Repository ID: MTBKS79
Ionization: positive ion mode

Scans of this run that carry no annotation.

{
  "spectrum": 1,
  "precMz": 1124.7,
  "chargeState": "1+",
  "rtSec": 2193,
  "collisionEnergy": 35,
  "peak_mz": [1065.7, 1066.7, 1106.7, 1105.7, 994.6, 995.6, 1095.6, 1037.7, 1038.7, 1096.8, 863.5, 898.6, 864.6, 1062.8],
  "y": [100, 78, 22, 22, 7, 5, 4, 3, 3, 3, 2, 2, 2, 2]
}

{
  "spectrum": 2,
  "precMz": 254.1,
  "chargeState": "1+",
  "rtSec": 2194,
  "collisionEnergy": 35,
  "peak_mz": [152.1, 151.1, 239.2, 198.1, 130.1, 226.2, 129.0, 219.3, 166.2, 186.6, 170.2, 237.3, 226.9, 176.9],
  "y": [100, 99, 21, 11, 9, 9, 9, 8, 5, 5, 4, 3, 3, 3]
}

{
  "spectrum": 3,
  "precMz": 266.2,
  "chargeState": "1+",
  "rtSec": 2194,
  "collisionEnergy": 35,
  "peak_mz": [238.0, 202.1, 251.1, 166.1, 250.1, 173.9, 256.7, 167.1, 225.1, 248.2, 223.0, 104.3, 138.2],
  "y": [100, 56, 12, 11, 7, 7, 6, 4, 4, 4, 3, 2, 1]
}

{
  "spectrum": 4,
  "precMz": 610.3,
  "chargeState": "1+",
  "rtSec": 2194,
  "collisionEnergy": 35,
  "peak_mz": [397.3, 448.2, 577.3, 398.3, 449.2, 436.0, 195.1, 365.3, 578.3, 368.2, 236.2, 366.3, 592.2, 437.1],
  "y": [100, 97, 24, 24, 22, 13, 13, 12, 11, 10, 8, 5, 3, 3]
}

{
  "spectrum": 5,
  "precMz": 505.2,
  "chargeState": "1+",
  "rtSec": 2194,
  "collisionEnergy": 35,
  "peak_mz": [253.2, 434.8, 459.1, 470.8, 465.3, 423.9, 487.6, 338.2, 452.5, 488.3, 476.3, 463.4, 438.1, 249.3],
  "y": [100, 24, 23, 22, 22, 19, 18, 16, 15, 15, 14, 13, 12, 12]
}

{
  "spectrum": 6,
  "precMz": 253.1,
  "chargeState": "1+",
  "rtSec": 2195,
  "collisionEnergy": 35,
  "peak_mz": [151.1, 129.1, 239.1, 225.2, 238.1, 211.3, 179.0, 77.0, 197.2, 190.2, 183.2, 152.2, 165.1, 166.5],
  "y": [100, 9, 9, 8, 7, 5, 4, 3, 3, 2, 2, 2, 2, 2]
}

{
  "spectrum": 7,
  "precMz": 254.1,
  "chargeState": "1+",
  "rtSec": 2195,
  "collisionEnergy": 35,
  "peak_mz": [151.2, 152.1, 239.1, 226.0, 129.3, 180.2, 198.2, 153.2, 170.2, 168.2, 130.1, 225.1, 237.3, 166.9],
  "y": [100, 84, 18, 16, 13, 12, 12, 10, 9, 8, 7, 6, 6, 5]
}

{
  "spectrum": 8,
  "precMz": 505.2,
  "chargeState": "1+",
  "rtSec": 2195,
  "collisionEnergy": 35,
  "peak_mz": [253.2, 487.3, 261.0, 413.1, 397.3, 375.2, 489.2, 307.6, 425.3, 379.2, 429.2, 486.2, 218.9, 337.0],
  "y": [100, 30, 16, 14, 11, 10, 10, 9, 8, 8, 8, 7, 6, 6]
}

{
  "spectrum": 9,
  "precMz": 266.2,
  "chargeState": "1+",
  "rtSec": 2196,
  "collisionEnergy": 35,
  "peak_mz": [238.0, 202.0, 166.1, 250.1, 251.1, 167.1, 174.1, 222.9, 175.2, 195.0, 221.2, 194.0, 249.1, 149.7],
  "y": [100, 57, 14, 13, 9, 6, 5, 3, 2, 2, 2, 2, 2, 1]
}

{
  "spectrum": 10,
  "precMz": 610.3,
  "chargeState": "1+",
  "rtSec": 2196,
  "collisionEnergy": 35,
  "peak_mz": [397.2, 448.2, 398.2, 449.2, 577.3, 195.2, 436.1, 365.2, 368.2, 578.4, 236.1, 366.3, 434.2, 174.2],
  "y": [100, 96, 24, 23, 21, 15, 13, 10, 10, 9, 6, 4, 3, 3]
}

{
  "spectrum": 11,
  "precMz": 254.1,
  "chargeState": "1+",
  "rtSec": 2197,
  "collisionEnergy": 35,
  "peak_mz": [151.1, 152.1, 239.1, 198.0, 226.2, 180.2, 253.9, 153.1, 155.3, 130.4, 208.3, 195.2, 77.2, 240.2],
  "y": [100, 64, 27, 14, 14, 10, 9, 8, 7, 6, 5, 4, 4, 4]
}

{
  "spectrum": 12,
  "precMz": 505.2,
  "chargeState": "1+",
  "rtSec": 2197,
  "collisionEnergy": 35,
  "peak_mz": [487.3, 253.0, 446.2, 393.3, 210.3, 275.5, 365.5, 277.3, 486.1, 339.4, 461.5, 288.3, 318.3, 175.2],
  "y": [100, 78, 20, 19, 19, 17, 14, 13, 12, 11, 10, 9, 9, 9]
}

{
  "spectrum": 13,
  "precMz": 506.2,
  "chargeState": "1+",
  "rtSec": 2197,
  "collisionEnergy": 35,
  "peak_mz": [253.2, 254.2, 487.8, 399.4, 488.5, 373.6, 473.8, 462.7, 449.8, 359.3, 259.4, 313.0, 333.9, 486.0],
  "y": [100, 92, 19, 15, 13, 13, 9, 7, 6, 6, 5, 5, 5, 5]
}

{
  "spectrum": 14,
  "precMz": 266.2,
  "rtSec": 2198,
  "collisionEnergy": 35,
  "peak_mz": [238.0, 202.0, 166.0, 251.0, 250.2, 167.0, 174.0, 223.1, 256.7, 138.3, 239.1, 197.0, 252.1],
  "y": [100, 59, 15, 14, 13, 9, 6, 5, 2, 1, 1, 1, 1]
}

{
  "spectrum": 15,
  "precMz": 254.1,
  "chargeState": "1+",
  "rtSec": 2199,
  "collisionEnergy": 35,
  "peak_mz": [152.2, 151.1, 226.2, 239.1, 153.2, 130.1, 186.1, 219.4, 158.2, 198.4, 129.2, 166.1, 168.3, 172.1],
  "y": [100, 66, 16, 8, 8, 8, 5, 5, 4, 4, 3, 3, 3, 3]
}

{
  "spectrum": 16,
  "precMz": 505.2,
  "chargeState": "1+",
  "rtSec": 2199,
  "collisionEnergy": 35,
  "peak_mz": [253.1, 487.2, 324.3, 367.4, 419.5, 249.4, 393.2, 476.7, 275.2, 459.1, 223.1, 490.7, 475.6, 192.4],
  "y": [100, 77, 65, 57, 49, 45, 41, 41, 37, 34, 30, 29, 27, 25]
}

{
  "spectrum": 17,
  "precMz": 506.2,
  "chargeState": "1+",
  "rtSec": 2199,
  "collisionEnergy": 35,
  "peak_mz": [254.0, 253.1, 487.2, 352.8, 396.0, 406.3, 456.6, 487.9],
  "y": [100, 91, 4, 2, 1, 1, 1, 1]
}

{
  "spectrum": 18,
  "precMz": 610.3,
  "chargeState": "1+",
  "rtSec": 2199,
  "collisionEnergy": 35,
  "peak_mz": [448.2, 397.3, 398.3, 577.3, 449.2, 195.2, 436.2, 365.3, 368.2, 236.2, 578.3, 366.3, 592.3, 437.2],
  "y": [100, 98, 24, 24, 23, 15, 13, 12, 11, 8, 7, 5, 4, 3]
}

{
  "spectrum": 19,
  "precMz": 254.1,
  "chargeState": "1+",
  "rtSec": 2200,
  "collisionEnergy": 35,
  "peak_mz": [152.1, 151.1, 239.1, 130.1, 198.1, 129.2, 226.2, 212.1, 168.2, 166.2, 186.3, 104.1, 185.2, 153.1],
  "y": [100, 71, 20, 13, 10, 9, 7, 7, 6, 5, 4, 4, 4, 3]
}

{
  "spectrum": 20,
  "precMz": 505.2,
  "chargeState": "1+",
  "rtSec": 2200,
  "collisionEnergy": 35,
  "peak_mz": [455.8, 487.4, 505.1, 358.5, 459.2, 219.4, 185.1, 261.0, 446.4, 477.5, 195.3, 222.0, 485.9, 420.2],
  "y": [100, 78, 68, 54, 42, 39, 36, 36, 34, 32, 29, 29, 28, 17]
}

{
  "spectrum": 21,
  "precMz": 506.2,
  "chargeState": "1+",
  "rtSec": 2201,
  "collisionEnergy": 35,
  "peak_mz": [253.1, 254.1, 487.7, 379.2, 307.2, 433.2, 280.8, 463.2],
  "y": [100, 82, 3, 2, 1, 1, 1, 1]
}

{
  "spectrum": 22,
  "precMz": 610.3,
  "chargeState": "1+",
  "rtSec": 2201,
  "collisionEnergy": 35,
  "peak_mz": [448.2, 397.2, 398.2, 449.2, 577.3, 195.2, 436.1, 365.2, 368.2, 236.1, 578.3, 366.2, 592.3, 437.3],
  "y": [100, 94, 28, 27, 21, 15, 13, 12, 10, 9, 8, 5, 4, 3]
}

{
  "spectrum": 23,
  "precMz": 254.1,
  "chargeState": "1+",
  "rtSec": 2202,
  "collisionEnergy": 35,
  "peak_mz": [151.2, 152.2, 239.1, 198.0, 226.2, 240.2, 129.1, 186.3, 130.2, 168.4, 180.2, 153.1, 179.5, 191.2],
  "y": [100, 83, 47, 17, 16, 15, 9, 7, 5, 5, 4, 4, 4, 4]
}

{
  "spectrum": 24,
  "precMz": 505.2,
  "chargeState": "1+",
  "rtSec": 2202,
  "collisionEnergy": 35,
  "peak_mz": [487.5, 253.3, 449.4, 478.6, 337.4, 211.3, 175.1, 237.4, 354.9, 230.4, 177.2, 438.0, 469.4, 486.8],
  "y": [100, 77, 50, 39, 28, 22, 20, 20, 19, 17, 17, 16, 16, 15]
}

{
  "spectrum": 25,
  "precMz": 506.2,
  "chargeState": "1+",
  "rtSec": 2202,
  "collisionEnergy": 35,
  "peak_mz": [254.2, 253.2, 487.8, 497.4, 391.3, 334.0, 488.5, 317.5, 185.3, 195.4, 179.0, 474.5, 332.2, 265.5],
  "y": [100, 70, 10, 8, 5, 4, 4, 4, 4, 3, 3, 3, 3, 3]
}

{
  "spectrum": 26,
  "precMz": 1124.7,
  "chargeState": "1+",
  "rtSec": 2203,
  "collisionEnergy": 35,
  "peak_mz": [1065.7, 1066.7, 1106.6, 1105.6, 994.6, 995.6, 1095.7, 1037.7, 1038.8, 1096.8, 898.6, 864.7, 863.5, 899.6],
  "y": [100, 90, 24, 21, 8, 6, 4, 4, 3, 3, 2, 2, 2, 1]
}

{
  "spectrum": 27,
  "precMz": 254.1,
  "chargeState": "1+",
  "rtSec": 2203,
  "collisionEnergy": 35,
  "peak_mz": [152.1, 151.1, 239.2, 226.2, 167.2, 130.1, 123.1, 198.0, 129.0, 240.2, 186.1, 153.2, 168.3, 211.2],
  "y": [100, 90, 23, 14, 11, 11, 9, 8, 8, 7, 6, 5, 5, 4]
}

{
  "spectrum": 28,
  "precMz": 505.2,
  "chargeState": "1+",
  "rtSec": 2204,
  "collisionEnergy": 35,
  "peak_mz": [253.2, 487.2, 219.0, 465.4, 415.4, 463.5, 249.2, 209.1, 245.4, 319.6, 433.8, 275.3, 488.1, 477.3],
  "y": [100, 19, 11, 9, 8, 7, 6, 5, 5, 5, 5, 4, 4, 4]
}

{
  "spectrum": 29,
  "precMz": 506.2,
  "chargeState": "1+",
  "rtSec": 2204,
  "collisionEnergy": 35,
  "peak_mz": [254.0, 252.9, 457.4, 488.3, 473.6, 212.2, 250.4, 419.9, 210.2, 364.3, 435.1, 369.5, 471.6, 431.6],
  "y": [100, 47, 26, 26, 25, 18, 18, 12, 11, 10, 9, 9, 7, 7]
}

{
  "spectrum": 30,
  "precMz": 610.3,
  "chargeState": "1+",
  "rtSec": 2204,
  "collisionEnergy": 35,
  "peak_mz": [448.2, 397.3, 398.3, 449.3, 577.3, 195.2, 436.2, 365.3, 578.4, 368.3, 236.1, 366.3, 592.3, 434.2],
  "y": [100, 93, 30, 26, 23, 15, 13, 12, 11, 10, 7, 4, 4, 4]
}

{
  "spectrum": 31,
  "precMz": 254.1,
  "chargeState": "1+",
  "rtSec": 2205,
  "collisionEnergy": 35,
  "peak_mz": [152.1, 151.1, 239.1, 198.2, 130.1, 226.2, 153.2, 186.2, 254.4, 240.1, 219.1, 225.0, 237.2, 168.2],
  "y": [100, 82, 42, 11, 10, 10, 10, 9, 9, 9, 5, 4, 4, 4]
}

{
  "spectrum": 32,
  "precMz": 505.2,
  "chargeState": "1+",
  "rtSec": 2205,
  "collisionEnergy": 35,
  "peak_mz": [253.3, 487.3, 410.2, 486.4, 488.6, 330.4, 467.4, 236.9, 469.4, 459.5, 347.5, 407.2, 221.3, 339.3],
  "y": [100, 49, 25, 20, 17, 14, 14, 14, 13, 13, 13, 12, 12, 11]
}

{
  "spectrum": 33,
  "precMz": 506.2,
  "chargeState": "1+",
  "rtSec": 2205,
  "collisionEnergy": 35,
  "peak_mz": [254.2, 253.1, 311.3, 177.3, 193.2, 451.4, 308.4, 439.5, 488.5, 326.2, 442.2, 460.7, 277.2, 370.6],
  "y": [100, 48, 10, 9, 9, 6, 6, 6, 6, 6, 5, 5, 5, 5]
}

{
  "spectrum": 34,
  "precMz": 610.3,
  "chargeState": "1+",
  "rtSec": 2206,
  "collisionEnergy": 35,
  "peak_mz": [448.2, 397.2, 449.2, 398.3, 577.3, 195.1, 436.2, 365.2, 368.2, 578.4, 236.2, 366.2, 434.2, 369.3],
  "y": [100, 100, 27, 25, 22, 16, 14, 11, 10, 9, 7, 5, 3, 3]
}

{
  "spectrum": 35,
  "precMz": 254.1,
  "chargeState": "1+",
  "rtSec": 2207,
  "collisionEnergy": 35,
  "peak_mz": [151.2, 152.2, 239.2, 226.2, 130.2, 128.9, 144.1, 96.1, 102.9, 198.3, 184.4, 168.4, 219.3, 108.1],
  "y": [100, 68, 36, 22, 11, 10, 7, 6, 6, 5, 5, 4, 4, 4]
}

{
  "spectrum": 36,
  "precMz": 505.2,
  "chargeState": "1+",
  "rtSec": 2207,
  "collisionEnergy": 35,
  "peak_mz": [253.2, 305.5, 487.4, 413.7, 282.2, 473.2, 239.2, 207.5, 278.6, 277.0, 375.8, 251.3, 337.6, 336.3],
  "y": [100, 19, 15, 11, 9, 9, 7, 6, 6, 6, 6, 6, 5, 5]
}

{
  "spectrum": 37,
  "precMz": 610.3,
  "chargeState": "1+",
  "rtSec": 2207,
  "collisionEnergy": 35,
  "peak_mz": [397.3, 448.2, 577.3, 398.3, 449.3, 436.1, 195.2, 365.2, 368.2, 578.4, 236.2, 366.3, 174.2, 434.2],
  "y": [100, 98, 25, 25, 24, 16, 15, 12, 11, 10, 7, 4, 4, 3]
}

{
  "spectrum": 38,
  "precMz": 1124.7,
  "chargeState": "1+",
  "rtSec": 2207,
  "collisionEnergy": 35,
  "peak_mz": [1065.7, 1066.6, 1105.6, 1106.7, 994.7, 995.6, 1095.7, 1037.6, 1038.6, 1096.8, 863.5, 898.6, 1062.7, 864.6],
  "y": [100, 92, 24, 23, 8, 5, 4, 3, 3, 3, 2, 2, 2, 2]
}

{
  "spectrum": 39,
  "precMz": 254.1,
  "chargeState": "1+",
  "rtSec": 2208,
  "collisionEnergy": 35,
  "peak_mz": [151.2, 152.1, 239.1, 130.0, 226.2, 167.8, 198.3, 180.2, 133.0, 254.3, 95.0, 237.8, 153.0, 184.2],
  "y": [100, 81, 48, 32, 16, 9, 7, 6, 6, 6, 5, 5, 4, 4]
}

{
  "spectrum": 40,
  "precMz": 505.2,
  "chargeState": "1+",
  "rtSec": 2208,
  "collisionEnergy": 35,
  "peak_mz": [487.3, 253.1, 386.1, 337.2, 383.9, 387.2, 482.3, 241.3, 393.6, 183.9, 458.9, 456.5, 330.3, 353.2],
  "y": [100, 51, 44, 43, 39, 39, 29, 25, 22, 22, 21, 20, 20, 16]
}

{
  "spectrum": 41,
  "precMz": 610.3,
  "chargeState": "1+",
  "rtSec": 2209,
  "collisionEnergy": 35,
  "peak_mz": [397.3, 448.2, 398.4, 449.2, 577.3, 195.1, 436.1, 365.2, 578.3, 368.2, 236.2, 366.3, 437.3, 592.2],
  "y": [100, 97, 34, 32, 21, 19, 18, 14, 13, 11, 6, 6, 4, 4]
}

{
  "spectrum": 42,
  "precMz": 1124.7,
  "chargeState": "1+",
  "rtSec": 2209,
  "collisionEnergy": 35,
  "peak_mz": [1065.7, 1066.6, 1106.7, 1105.7, 994.6, 995.7, 1096.7, 1038.7, 1037.6, 1095.6, 863.5, 864.5, 898.6, 899.5],
  "y": [100, 98, 24, 20, 8, 7, 4, 4, 3, 3, 3, 2, 2, 2]
}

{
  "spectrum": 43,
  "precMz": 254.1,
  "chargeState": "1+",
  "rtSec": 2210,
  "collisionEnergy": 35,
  "peak_mz": [152.0, 151.1, 239.1, 226.2, 130.2, 236.8, 129.1, 153.2, 168.1, 183.2, 238.0, 208.2, 165.6, 197.5],
  "y": [100, 83, 28, 12, 12, 9, 8, 8, 7, 6, 5, 4, 4, 4]
}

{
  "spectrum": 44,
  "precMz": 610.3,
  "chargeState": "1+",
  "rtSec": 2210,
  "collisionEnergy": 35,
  "peak_mz": [448.2, 397.3, 449.3, 577.3, 398.3, 195.1, 436.1, 368.2, 365.2, 578.3, 236.1, 366.2, 437.2, 434.2],
  "y": [100, 97, 25, 24, 24, 14, 13, 12, 12, 9, 7, 4, 4, 3]
}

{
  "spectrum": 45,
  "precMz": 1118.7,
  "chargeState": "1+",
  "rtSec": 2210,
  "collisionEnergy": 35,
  "peak_mz": [1043.3, 908.5, 681.4, 632.5, 716.2, 956.1, 781.7, 964.4],
  "y": [100, 81, 63, 40, 29, 23, 17, 14]
}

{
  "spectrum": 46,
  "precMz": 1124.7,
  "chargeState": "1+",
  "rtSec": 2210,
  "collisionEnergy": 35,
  "peak_mz": [1065.7, 1066.6, 1105.7, 1106.6, 995.6, 994.6, 1037.6, 1038.7, 1096.7, 863.5, 1095.7, 898.6, 864.6, 1062.7],
  "y": [100, 80, 23, 20, 6, 5, 4, 3, 3, 3, 3, 2, 1, 1]
}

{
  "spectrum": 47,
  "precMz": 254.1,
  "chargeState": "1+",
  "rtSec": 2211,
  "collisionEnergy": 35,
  "peak_mz": [151.1, 152.1, 239.2, 226.1, 198.1, 130.1, 240.1, 167.0, 153.1, 219.3, 129.2, 254.3, 197.2, 237.1],
  "y": [100, 91, 21, 18, 13, 8, 7, 7, 7, 5, 5, 4, 4, 3]
}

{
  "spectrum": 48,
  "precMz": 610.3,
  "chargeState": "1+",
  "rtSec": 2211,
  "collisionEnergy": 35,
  "peak_mz": [448.2, 397.3, 577.2, 398.3, 449.2, 436.2, 195.2, 368.2, 365.3, 578.3, 236.1, 366.3, 434.3, 437.2],
  "y": [100, 97, 26, 26, 23, 16, 14, 11, 10, 8, 8, 5, 4, 3]
}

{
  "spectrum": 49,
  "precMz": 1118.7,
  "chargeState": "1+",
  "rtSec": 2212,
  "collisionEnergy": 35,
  "peak_mz": [885.7, 610.4, 491.6, 614.3, 736.7, 766.1, 1090.3, 795.3, 732.4, 588.2, 609.2, 877.5, 956.5],
  "y": [100, 48, 34, 33, 26, 17, 16, 15, 15, 13, 13, 12, 11]
}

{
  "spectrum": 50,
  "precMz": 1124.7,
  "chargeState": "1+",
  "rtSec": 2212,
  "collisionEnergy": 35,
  "peak_mz": [1066.6, 1065.6, 1106.6, 1105.7, 995.7, 994.6, 1038.6, 1096.7, 1095.7, 1037.6, 863.6, 864.5, 1062.8, 1067.7],
  "y": [100, 69, 26, 16, 8, 5, 4, 4, 3, 2, 2, 2, 2, 2]
}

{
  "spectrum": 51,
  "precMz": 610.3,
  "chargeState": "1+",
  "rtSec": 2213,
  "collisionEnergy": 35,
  "peak_mz": [397.3, 448.2, 398.3, 577.3, 449.2, 436.1, 195.1, 368.2, 365.3, 578.3, 236.2, 366.3, 592.3, 434.2],
  "y": [100, 98, 24, 24, 23, 14, 14, 11, 10, 8, 8, 4, 3, 3]
}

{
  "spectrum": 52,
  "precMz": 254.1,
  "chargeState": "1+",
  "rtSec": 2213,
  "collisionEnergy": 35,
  "peak_mz": [151.1, 152.1, 239.2, 129.2, 226.2, 198.1, 170.2, 123.1, 153.1, 208.2, 238.1, 180.4, 237.4, 219.3],
  "y": [100, 87, 37, 16, 11, 10, 8, 8, 6, 6, 6, 6, 6, 5]
}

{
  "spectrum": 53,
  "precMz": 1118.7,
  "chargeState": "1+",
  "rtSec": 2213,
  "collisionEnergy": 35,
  "peak_mz": [472.6, 954.7, 1086.2, 1060.2, 609.3, 1101.9, 506.3],
  "y": [100, 75, 58, 50, 39, 35, 12]
}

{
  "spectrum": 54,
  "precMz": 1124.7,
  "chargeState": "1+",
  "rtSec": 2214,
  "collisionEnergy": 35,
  "peak_mz": [1065.7, 1066.6, 1105.7, 1106.7, 994.5, 995.5, 1096.7, 1095.6, 1038.7, 1037.7, 863.6, 898.5, 1061.7, 864.5],
  "y": [100, 83, 22, 21, 7, 7, 4, 3, 3, 3, 2, 2, 1, 1]
}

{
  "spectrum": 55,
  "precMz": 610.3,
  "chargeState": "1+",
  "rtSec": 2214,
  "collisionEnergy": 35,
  "peak_mz": [397.3, 448.2, 449.2, 398.3, 577.3, 195.1, 436.2, 368.2, 365.3, 578.3, 236.2, 366.3, 592.3, 434.1],
  "y": [100, 94, 26, 23, 22, 15, 14, 11, 11, 9, 6, 5, 4, 3]
}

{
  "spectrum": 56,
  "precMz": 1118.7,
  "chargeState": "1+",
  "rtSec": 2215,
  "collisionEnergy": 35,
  "peak_mz": [1087.2, 687.3, 785.1],
  "y": [100, 38, 30]
}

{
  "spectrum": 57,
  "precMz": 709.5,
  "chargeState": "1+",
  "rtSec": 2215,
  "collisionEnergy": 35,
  "peak_mz": [597.5, 596.9, 691.5, 579.6, 317.4, 561.6, 505.6, 541.4, 523.5, 537.5],
  "y": [100, 15, 4, 3, 3, 2, 1, 1, 1, 1]
}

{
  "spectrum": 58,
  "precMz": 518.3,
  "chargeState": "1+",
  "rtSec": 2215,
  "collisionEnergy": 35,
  "peak_mz": [184.2, 500.3],
  "y": [100, 62]
}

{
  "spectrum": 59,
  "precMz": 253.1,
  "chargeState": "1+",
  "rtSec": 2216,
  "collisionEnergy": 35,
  "peak_mz": [151.1, 238.1, 225.1, 182.0, 103.1, 179.2, 152.1, 167.1, 252.7, 129.4, 169.5, 197.3, 178.3, 165.1],
  "y": [100, 19, 13, 8, 5, 5, 4, 4, 3, 3, 2, 2, 2, 2]
}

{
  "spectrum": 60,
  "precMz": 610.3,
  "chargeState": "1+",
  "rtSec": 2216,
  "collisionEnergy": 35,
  "peak_mz": [448.2, 397.2, 449.2, 398.3, 577.3, 195.2, 436.2, 365.2, 578.4, 368.2, 236.3, 592.3, 366.3, 434.2],
  "y": [100, 90, 29, 28, 22, 16, 15, 12, 11, 9, 8, 4, 3, 3]
}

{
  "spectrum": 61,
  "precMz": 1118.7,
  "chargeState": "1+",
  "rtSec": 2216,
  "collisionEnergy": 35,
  "peak_mz": [956.3, 1072.8, 969.1, 665.6],
  "y": [100, 21, 19, 10]
}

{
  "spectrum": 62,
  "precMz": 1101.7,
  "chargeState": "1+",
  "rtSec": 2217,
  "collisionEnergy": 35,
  "peak_mz": [665.3, 1083.6, 647.3, 485.4, 1043.5, 607.2, 970.4, 486.2, 891.4, 892.4, 988.4, 1073.5, 339.1, 632.4],
  "y": [100, 37, 31, 25, 20, 12, 9, 9, 7, 6, 5, 5, 4, 4]
}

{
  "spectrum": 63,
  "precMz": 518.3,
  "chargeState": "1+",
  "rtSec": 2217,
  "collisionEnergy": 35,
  "peak_mz": [184.1, 500.3],
  "y": [100, 57]
}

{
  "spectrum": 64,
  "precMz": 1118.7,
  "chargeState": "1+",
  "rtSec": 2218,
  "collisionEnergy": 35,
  "peak_mz": [1100.2, 711.8, 501.4, 862.2, 886.1, 662.4],
  "y": [100, 73, 53, 47, 31, 25]
}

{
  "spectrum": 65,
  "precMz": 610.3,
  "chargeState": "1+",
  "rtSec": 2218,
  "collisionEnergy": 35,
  "peak_mz": [397.3, 448.2, 449.3, 577.2, 398.3, 195.1, 368.2, 436.2, 365.3, 236.2, 578.4, 224.1, 366.2, 174.3],
  "y": [100, 93, 23, 22, 21, 15, 12, 11, 10, 8, 8, 3, 3, 3]
}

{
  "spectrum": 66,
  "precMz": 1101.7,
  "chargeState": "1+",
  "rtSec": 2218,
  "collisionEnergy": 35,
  "peak_mz": [665.3, 647.4, 1083.5, 1043.4, 485.3, 607.3, 891.5, 339.2, 892.4, 504.2, 486.2, 970.4, 598.5, 391.3],
  "y": [100, 38, 37, 21, 19, 9, 8, 7, 7, 7, 6, 5, 4, 3]
}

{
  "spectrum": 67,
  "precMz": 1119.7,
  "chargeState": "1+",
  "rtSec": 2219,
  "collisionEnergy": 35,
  "peak_mz": [1087.8, 630.2, 1061.5, 583.5, 957.8, 1009.1, 557.2, 667.4],
  "y": [100, 98, 48, 45, 39, 35, 28, 10]
}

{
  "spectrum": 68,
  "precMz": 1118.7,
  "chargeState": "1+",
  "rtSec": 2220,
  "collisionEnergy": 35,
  "peak_mz": [726.1, 1091.4, 956.1, 676.5, 797.5, 664.5, 809.1, 767.4, 340.3],
  "y": [100, 58, 51, 40, 39, 35, 32, 31, 30]
}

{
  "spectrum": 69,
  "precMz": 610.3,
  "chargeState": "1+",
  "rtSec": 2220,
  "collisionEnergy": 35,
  "peak_mz": [397.2, 448.2, 398.2, 449.2, 577.3, 195.1, 436.1, 368.2, 578.3, 365.2, 236.2, 366.2, 224.2, 174.2],
  "y": [100, 100, 31, 29, 22, 17, 16, 13, 10, 10, 7, 6, 3, 3]
}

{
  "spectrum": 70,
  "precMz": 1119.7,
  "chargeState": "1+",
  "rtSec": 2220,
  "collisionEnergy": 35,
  "peak_mz": [1059.7, 878.7, 558.5, 851.1, 1008.6, 908.4, 766.4, 906.0, 683.3, 1092.2, 990.4, 907.5, 922.0, 697.4],
  "y": [100, 67, 41, 40, 35, 31, 31, 26, 25, 21, 20, 17, 10, 9]
}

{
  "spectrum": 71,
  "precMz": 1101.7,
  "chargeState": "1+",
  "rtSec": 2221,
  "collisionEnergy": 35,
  "peak_mz": [665.2, 1083.6, 647.3, 485.3, 1043.3, 607.3, 892.3, 891.5, 339.2, 486.2, 970.5, 632.3, 504.3, 1073.6],
  "y": [100, 32, 31, 19, 15, 8, 8, 7, 7, 6, 6, 5, 5, 5]
}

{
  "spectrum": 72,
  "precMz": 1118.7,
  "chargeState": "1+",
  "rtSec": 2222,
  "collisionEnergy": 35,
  "peak_mz": [1086.5, 611.5, 1100.0, 956.2, 1065.0, 1074.2],
  "y": [100, 97, 44, 18, 14, 12]
}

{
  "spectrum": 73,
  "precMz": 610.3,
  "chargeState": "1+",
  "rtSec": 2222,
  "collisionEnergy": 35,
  "peak_mz": [397.3, 448.2, 449.3, 398.3, 577.3, 195.1, 436.2, 365.3, 578.3, 368.2, 236.2, 366.3, 437.3, 592.2],
  "y": [100, 95, 27, 27, 22, 16, 15, 13, 11, 10, 7, 5, 4, 3]
}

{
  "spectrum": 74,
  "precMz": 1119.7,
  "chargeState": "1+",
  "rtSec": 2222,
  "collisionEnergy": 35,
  "peak_mz": [680.2, 1003.6, 693.5, 753.5, 609.3, 963.4, 690.2, 910.5, 798.6, 833.6, 367.2, 841.6, 864.6, 807.1],
  "y": [100, 82, 77, 46, 39, 38, 30, 28, 26, 25, 21, 20, 17, 9]
}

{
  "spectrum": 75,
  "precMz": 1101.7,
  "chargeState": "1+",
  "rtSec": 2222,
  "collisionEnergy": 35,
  "peak_mz": [665.3, 647.3, 1083.6, 485.3, 1043.4, 607.2, 970.3, 486.3, 892.4, 891.5, 339.2, 988.4, 504.3, 598.5],
  "y": [100, 29, 28, 17, 15, 9, 8, 8, 6, 5, 4, 4, 4, 3]
}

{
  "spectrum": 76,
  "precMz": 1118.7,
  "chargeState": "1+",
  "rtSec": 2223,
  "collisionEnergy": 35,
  "peak_mz": [889.6, 1076.1, 722.9, 687.4, 904.7, 794.2, 1060.9, 1070.4, 956.3],
  "y": [100, 59, 55, 40, 38, 35, 24, 24, 11]
}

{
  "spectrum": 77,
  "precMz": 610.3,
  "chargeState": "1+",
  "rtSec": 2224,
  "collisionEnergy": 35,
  "peak_mz": [397.2, 448.2, 398.2, 449.3, 577.4, 195.1, 365.2, 368.1, 436.3, 578.3, 236.2, 366.2, 437.3, 592.2],
  "y": [100, 93, 28, 25, 23, 13, 12, 11, 11, 10, 6, 5, 3, 3]
}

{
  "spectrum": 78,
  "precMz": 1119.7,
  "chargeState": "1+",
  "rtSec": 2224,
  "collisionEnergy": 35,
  "peak_mz": [663.7, 810.5, 1101.9, 777.4, 647.5, 1002.0, 1008.9, 879.5],
  "y": [100, 87, 75, 40, 29, 25, 17, 14]
}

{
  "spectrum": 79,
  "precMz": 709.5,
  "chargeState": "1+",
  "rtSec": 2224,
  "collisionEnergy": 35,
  "peak_mz": [597.5, 691.3, 579.4, 611.4, 317.3, 523.5, 561.2, 397.3, 677.8, 677.2],
  "y": [100, 4, 3, 2, 2, 1, 1, 1, 1, 1]
}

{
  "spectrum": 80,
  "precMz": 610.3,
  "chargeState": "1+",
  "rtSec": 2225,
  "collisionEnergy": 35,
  "peak_mz": [448.2, 397.2, 449.2, 398.3, 577.3, 195.2, 436.2, 368.2, 365.2, 578.4, 236.3, 366.2, 592.2, 437.3],
  "y": [100, 98, 27, 26, 24, 16, 13, 11, 10, 9, 6, 5, 4, 4]
}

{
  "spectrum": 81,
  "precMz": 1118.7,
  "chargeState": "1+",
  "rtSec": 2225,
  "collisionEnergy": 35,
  "peak_mz": [1087.1, 1090.8, 607.4, 1060.9, 1100.7, 745.2, 809.5, 956.6, 1064.2],
  "y": [100, 68, 43, 26, 22, 22, 21, 20, 12]
}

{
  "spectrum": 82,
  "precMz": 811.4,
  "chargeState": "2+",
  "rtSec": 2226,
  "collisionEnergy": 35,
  "peak_mz": [736.7, 680.2, 737.5, 788.1, 1164.6, 666.2, 1165.6, 680.9, 723.1, 793.1, 794.0, 1065.6, 1222.5, 789.1],
  "y": [100, 51, 25, 19, 15, 15, 15, 11, 9, 7, 7, 7, 7, 6]
}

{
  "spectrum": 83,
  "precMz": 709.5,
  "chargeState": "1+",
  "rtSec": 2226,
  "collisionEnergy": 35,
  "peak_mz": [597.5, 691.4, 611.2, 579.3, 452.6, 561.4],
  "y": [100, 4, 3, 2, 1, 1]
}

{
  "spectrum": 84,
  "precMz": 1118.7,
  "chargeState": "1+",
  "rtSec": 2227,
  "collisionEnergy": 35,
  "peak_mz": [920.0, 1007.2, 571.4, 1088.8, 643.8, 974.7, 1005.5, 688.3, 813.5, 1075.9],
  "y": [100, 37, 33, 30, 28, 25, 23, 11, 9, 6]
}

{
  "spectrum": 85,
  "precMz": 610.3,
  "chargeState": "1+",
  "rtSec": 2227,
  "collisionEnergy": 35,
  "peak_mz": [448.2, 397.3, 449.3, 398.3, 577.3, 195.1, 436.2, 365.2, 368.2, 578.3, 236.2, 366.2, 434.2, 592.3],
  "y": [100, 94, 31, 27, 22, 16, 14, 13, 12, 11, 8, 6, 3, 3]
}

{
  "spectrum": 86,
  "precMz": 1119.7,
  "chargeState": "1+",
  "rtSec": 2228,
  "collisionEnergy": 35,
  "peak_mz": [1091.5, 800.8, 783.0, 957.3, 722.7, 1075.7, 962.5, 763.3, 891.4],
  "y": [100, 68, 58, 57, 53, 44, 37, 29, 27]
}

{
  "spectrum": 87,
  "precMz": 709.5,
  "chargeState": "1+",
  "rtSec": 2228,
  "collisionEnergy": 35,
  "peak_mz": [597.5, 596.9, 691.5, 541.4, 611.6, 579.4, 595.7, 523.6, 673.6, 397.0, 470.8, 471.5],
  "y": [100, 15, 5, 3, 2, 2, 2, 2, 2, 1, 1, 1]
}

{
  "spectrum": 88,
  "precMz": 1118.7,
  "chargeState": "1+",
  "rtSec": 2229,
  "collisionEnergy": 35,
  "peak_mz": [483.3, 829.2, 325.4, 1001.7, 552.3, 681.4, 1100.7, 793.5, 1020.5],
  "y": [100, 59, 53, 37, 34, 34, 19, 17, 16]
}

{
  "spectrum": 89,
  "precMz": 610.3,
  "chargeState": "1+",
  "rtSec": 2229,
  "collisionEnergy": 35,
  "peak_mz": [448.2, 397.2, 398.3, 449.3, 577.3, 195.1, 436.1, 578.4, 365.3, 368.3, 236.2, 366.3, 592.3, 437.2],
  "y": [100, 100, 38, 36, 21, 18, 14, 13, 13, 10, 8, 6, 4, 4]
}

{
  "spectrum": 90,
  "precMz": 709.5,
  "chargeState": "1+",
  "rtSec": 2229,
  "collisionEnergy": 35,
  "peak_mz": [597.5, 596.6, 691.4, 579.5, 561.6, 523.5, 611.5, 541.6, 614.3],
  "y": [100, 15, 4, 2, 2, 2, 1, 1, 1]
}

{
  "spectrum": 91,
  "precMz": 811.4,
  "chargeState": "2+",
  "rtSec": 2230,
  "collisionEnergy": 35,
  "peak_mz": [736.6, 680.1, 737.4, 1164.5, 666.1, 722.6, 788.6, 787.8, 1165.6, 681.0, 1065.5, 801.8, 793.2, 1221.6],
  "y": [100, 39, 19, 16, 13, 11, 11, 10, 10, 8, 7, 6, 6, 5]
}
